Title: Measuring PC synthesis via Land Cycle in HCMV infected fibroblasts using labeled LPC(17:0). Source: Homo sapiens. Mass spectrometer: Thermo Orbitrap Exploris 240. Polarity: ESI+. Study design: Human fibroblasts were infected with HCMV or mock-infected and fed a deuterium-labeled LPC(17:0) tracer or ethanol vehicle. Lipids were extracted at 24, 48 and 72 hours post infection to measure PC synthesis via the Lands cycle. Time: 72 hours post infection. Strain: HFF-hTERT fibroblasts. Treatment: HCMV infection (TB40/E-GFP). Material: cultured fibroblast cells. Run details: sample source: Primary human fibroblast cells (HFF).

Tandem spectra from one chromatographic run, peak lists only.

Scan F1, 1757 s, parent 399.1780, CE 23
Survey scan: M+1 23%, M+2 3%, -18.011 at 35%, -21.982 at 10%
very strong (50-100%): 399.178
weak (0-5%): 59.955, 110.001, 131.860, 184.819, 234.747

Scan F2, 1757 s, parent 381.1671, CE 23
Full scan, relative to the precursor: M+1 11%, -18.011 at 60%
very strong (50-100%): 381.167
medium (5-20%): 102.137, 201.112, 240.293
weak (0-5%): 58.031, 283.093

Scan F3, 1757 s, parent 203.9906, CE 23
very strong (50-100%): 203.990
medium (5-20%): 74.999, 114.105

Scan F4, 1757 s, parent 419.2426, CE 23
very strong (50-100%): 58.632, 60.747, 71.550, 111.263

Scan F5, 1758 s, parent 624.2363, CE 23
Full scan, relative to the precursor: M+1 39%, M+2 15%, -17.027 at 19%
very strong (50-100%): 74.049, 203.085
strong (20-50%): 77.113, 97.053, 117.960, 228.849, 299.064, 312.096, 315.224, 396.382

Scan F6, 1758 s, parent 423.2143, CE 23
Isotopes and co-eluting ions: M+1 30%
very strong (50-100%): 423.214
medium (5-20%): 50.926, 123.983, 132.084, 375.462, 397.690

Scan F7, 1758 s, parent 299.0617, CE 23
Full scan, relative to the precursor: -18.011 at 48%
very strong (50-100%): 228.966
strong (20-50%): 83.049, 96.976, 101.088, 160.063, 168.921, 202.089, 212.987, 225.127, 276.738, 299.062

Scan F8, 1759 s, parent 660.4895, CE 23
very strong (50-100%): 185.981, 388.446, 442.800, 623.493

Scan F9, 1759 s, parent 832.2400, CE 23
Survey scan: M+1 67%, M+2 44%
very strong (50-100%): 355.070
strong (20-50%): 299.062
medium (5-20%): 196.087, 202.089, 221.085, 239.096, 281.052, 359.026, 415.038, 429.091, 571.975, 652.789

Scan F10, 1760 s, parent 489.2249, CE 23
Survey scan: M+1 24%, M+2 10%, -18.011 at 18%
very strong (50-100%): 489.225
medium (5-20%): 88.105, 202.066, 202.089, 228.966, 263.014, 365.688
weak (0-5%): 169.826, 388.708, 449.923

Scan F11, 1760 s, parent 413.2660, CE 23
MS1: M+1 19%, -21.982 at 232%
very strong (50-100%): 228.962, 413.267
medium (5-20%): 76.990, 158.016, 343.415, 397.932

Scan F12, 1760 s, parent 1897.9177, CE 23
very strong (50-100%): 228.959
strong (20-50%): 158.849, 164.997, 165.012, 173.877, 202.089, 228.975, 261.091, 272.607, 283.051, 382.843, 456.807, 638.613, 808.289, 1340.710, 1654.023, 1728.498

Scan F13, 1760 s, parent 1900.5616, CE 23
very strong (50-100%): 202.089, 357.758, 662.906, 1083.770, 1266.515, 1452.861, 1474.480, 1513.152, 1822.639
strong (20-50%): 156.708, 483.521, 1082.870

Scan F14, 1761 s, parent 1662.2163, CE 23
very strong (50-100%): 228.957, 228.972
strong (20-50%): 158.660, 208.450, 262.354, 269.025, 301.499, 435.659, 520.981, 663.438, 744.963, 829.680

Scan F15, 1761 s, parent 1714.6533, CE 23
very strong (50-100%): 182.089, 248.405, 448.316, 543.801, 545.124, 603.465, 956.376, 992.828

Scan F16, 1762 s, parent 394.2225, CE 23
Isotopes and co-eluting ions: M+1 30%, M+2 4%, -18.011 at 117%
very strong (50-100%): 228.965, 242.036, 259.242, 382.252

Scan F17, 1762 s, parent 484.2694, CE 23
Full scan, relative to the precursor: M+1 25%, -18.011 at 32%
very strong (50-100%): 104.091, 128.971, 141.912, 180.150, 287.090, 358.013, 399.909, 402.330

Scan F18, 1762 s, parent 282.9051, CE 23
very strong (50-100%): 82.083, 163.860, 219.272

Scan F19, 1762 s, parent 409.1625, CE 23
very strong (50-100%): 409.163
strong (20-50%): 111.052, 143.888, 342.728

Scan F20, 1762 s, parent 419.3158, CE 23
very strong (50-100%): 88.978, 181.959, 202.089, 248.723
strong (20-50%): 136.979

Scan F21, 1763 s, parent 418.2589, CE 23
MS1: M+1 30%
very strong (50-100%): 146.004, 202.066
strong (20-50%): 186.995, 392.202

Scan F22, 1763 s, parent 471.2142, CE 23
very strong (50-100%): 471.214
medium (5-20%): 54.902, 165.888, 233.953

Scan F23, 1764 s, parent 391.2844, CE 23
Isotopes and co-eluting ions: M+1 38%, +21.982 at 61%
very strong (50-100%): 57.800, 69.196, 70.392, 74.392, 97.007, 163.553, 228.965, 255.397, 277.388, 285.999

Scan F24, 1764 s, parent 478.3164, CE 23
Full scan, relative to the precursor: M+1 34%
very strong (50-100%): 200.019, 202.066, 228.969, 248.308

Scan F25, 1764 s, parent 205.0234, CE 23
very strong (50-100%): 205.023
medium (5-20%): 88.978, 110.842

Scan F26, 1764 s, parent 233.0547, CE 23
very strong (50-100%): 233.055
strong (20-50%): 88.978, 202.089
medium (5-20%): 70.074, 105.854, 119.104, 160.125, 166.084, 170.870, 223.751, 228.963

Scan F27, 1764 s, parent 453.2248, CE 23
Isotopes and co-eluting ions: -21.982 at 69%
very strong (50-100%): 453.224
strong (20-50%): 107.141, 202.089, 228.963
medium (5-20%): 54.034, 102.081

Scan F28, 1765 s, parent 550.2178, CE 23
very strong (50-100%): 75.973, 130.839, 202.089, 354.848, 518.106

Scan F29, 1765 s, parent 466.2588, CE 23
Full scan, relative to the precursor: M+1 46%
very strong (50-100%): 83.043, 88.945, 102.015, 103.913, 202.089, 240.944, 438.706

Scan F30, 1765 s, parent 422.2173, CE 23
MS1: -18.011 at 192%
very strong (50-100%): 78.039, 202.089, 228.262
strong (20-50%): 169.212, 170.897, 200.253

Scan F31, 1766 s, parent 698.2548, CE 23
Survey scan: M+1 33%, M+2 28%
very strong (50-100%): 185.010, 202.066, 552.121, 624.397
strong (20-50%): 122.835, 179.091, 348.295

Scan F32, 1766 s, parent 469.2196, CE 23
very strong (50-100%): 228.958, 469.220
strong (20-50%): 68.929, 202.089, 228.974, 249.243

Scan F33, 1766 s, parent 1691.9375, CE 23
very strong (50-100%): 169.709, 173.597, 228.962, 232.983, 322.126, 350.261, 385.921, 687.469, 862.031, 1147.373, 1411.378

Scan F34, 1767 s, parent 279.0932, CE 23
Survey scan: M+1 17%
very strong (50-100%): 279.093
medium (5-20%): 63.905, 113.079, 202.089, 249.035
weak (0-5%): 221.008, 221.021

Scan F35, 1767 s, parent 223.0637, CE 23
very strong (50-100%): 223.063
medium (5-20%): 81.080, 88.978, 91.976, 128.970, 140.857

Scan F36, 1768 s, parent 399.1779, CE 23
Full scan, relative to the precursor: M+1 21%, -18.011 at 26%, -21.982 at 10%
very strong (50-100%): 399.178
medium (5-20%): 202.078
weak (0-5%): 51.742, 76.371, 78.675, 137.495, 301.648

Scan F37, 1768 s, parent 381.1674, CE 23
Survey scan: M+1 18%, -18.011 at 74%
very strong (50-100%): 381.167
strong (20-50%): 202.077, 228.967
weak (0-5%): 66.085, 88.978, 189.203

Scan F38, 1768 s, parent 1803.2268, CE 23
very strong (50-100%): 202.078
strong (20-50%): 202.340, 203.084, 924.608
medium (5-20%): 157.762, 264.380, 589.728, 680.429, 740.697

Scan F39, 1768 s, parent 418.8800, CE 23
very strong (50-100%): 202.078
strong (20-50%): 56.902, 85.099, 88.978, 116.944, 120.085, 125.877, 317.353, 395.264

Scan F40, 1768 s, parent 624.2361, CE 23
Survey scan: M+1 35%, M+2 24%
very strong (50-100%): 202.078
strong (20-50%): 228.964
medium (5-20%): 98.921, 271.049, 288.750, 340.698
